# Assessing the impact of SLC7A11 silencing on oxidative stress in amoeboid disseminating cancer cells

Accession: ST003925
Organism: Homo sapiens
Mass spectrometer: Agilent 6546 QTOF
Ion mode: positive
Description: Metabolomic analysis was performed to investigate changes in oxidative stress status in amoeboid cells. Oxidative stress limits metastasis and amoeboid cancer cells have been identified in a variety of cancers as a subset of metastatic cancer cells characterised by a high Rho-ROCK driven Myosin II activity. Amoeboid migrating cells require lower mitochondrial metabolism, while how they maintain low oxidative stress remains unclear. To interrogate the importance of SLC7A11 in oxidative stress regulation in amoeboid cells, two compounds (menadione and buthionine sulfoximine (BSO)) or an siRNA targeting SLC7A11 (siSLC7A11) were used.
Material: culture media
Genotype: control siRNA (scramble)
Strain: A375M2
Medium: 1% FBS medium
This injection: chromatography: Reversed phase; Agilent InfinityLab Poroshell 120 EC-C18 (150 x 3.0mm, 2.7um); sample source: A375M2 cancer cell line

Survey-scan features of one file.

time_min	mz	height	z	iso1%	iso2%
9.26	174.021	1.0e4	-	-	-
9.26	133.051	9.2e3	-	-	-
9.26	118.040	9.1e3	-	-	-
9.26	558.982	8.4e3	-	-	-
9.26	208.095	7.8e3	-	-	-
9.26	718.978	7.4e3	-	-	-
9.26	422.138	7.3e3	-	-	-
9.26	143.080	6.8e3	-	-	-
9.28	243.168	1.7e4	-	-	-
9.28	289.173	1.6e4	-	-	-
9.28	338.078	9.8e3	-	-	-
9.28	330.063	9.7e3	-	-	-
9.28	713.366	8.0e3	-	-	-
9.28	391.078	7.0e3	-	-	-
9.28	374.913	7.0e3	-	-	-
9.28	202.105	6.7e3	-	-	-
9.30	408.166	4.8e4	1	30	7
9.30	891.699	1.1e4	-	-	-
9.30	891.451	1.1e4	-	-	-
9.30	583.194	7.4e3	-	-	-
9.30	181.060	6.3e3	-	-	-
9.31	438.095	9.9e3	-	-	-
9.31	130.064	7.8e3	-	-	-
9.31	371.225	6.5e3	-	-	-
9.33	379.954	3.6e4	1	11	-
9.33	237.089	3.1e4	1	13	-
9.33	779.939	2.5e4	2	79	-
9.33	390.130	1.7e4	-	-	-
9.33	347.049	1.7e4	-	-	-
9.33	353.066	1.6e4	-	-	-
9.33	309.102	1.5e4	-	-	-
9.33	281.078	1.4e4	-	-	-
9.33	331.072	1.2e4	-	-	-
9.33	401.937	1.1e4	-	-	-
9.33	520.295	9.0e3	3	73	-
9.33	538.977	8.8e3	-	-	-
9.33	418.876	8.1e3	-	-	-
9.33	261.088	7.6e3	-	-	-
9.33	577.896	6.5e3	-	-	-
9.33	512.087	6.1e3	-	-	-
